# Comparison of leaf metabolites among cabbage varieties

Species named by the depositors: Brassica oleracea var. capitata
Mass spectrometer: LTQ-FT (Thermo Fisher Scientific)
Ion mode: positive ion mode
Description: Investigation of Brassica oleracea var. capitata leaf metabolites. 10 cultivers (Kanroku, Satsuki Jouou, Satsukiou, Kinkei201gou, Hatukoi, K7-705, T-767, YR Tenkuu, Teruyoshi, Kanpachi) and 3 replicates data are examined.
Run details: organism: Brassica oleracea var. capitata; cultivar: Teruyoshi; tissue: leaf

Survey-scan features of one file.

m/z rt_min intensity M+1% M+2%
834.407 26.43 8.8e3 - -
378.017 26.47 7.4e3 - -
249.202 26.47 4.8e3 - -
1118.793 26.47 4.1e3 - -
541.281 26.50 2.6e4 - -
249.206 26.50 1.9e4 - -
207.159 26.50 1.2e4 - -
241.074 26.50 1.1e4 - -
391.284 26.50 1.0e4 - -
377.046 26.50 8.5e3 - -
551.328 26.50 6.0e3 - -
1495.767 26.54 1.2e4 - -
810.953 26.59 7.9e3 - -
376.021 26.59 5.9e3 - -
223.534 26.63 8.3e3 - -
199.029 26.66 9.3e3 - -
611.263 26.66 6.8e3 - -
1120.643 26.66 6.3e3 - -
249.206 26.70 1.5e4 - -
469.347 26.70 7.9e3 - -
818.412 26.77 2.8e4 - -
382.029 26.77 2.3e4 - -
198.185 26.82 9.7e3 - -
843.454 26.82 9.0e3 - -
469.339 26.82 9.0e3 - -
142.097 26.82 8.6e3 - -
811.439 26.86 9.0e3 - -
834.408 26.86 8.3e3 - -
380.039 26.95 1.0e4 - -
541.280 26.98 1.9e4 - -
249.206 26.98 1.6e4 - -
811.877 26.98 1.1e4 - -
223.532 26.98 9.9e3 - -
235.173 26.98 7.9e3 - -
559.843 26.98 5.5e3 - -
540.928 27.02 6.6e3 - -
381.035 27.09 3.0e4 - -
610.274 27.09 2.2e4 - -
143.118 27.09 9.2e3 - -
382.029 27.13 2.3e4 - -
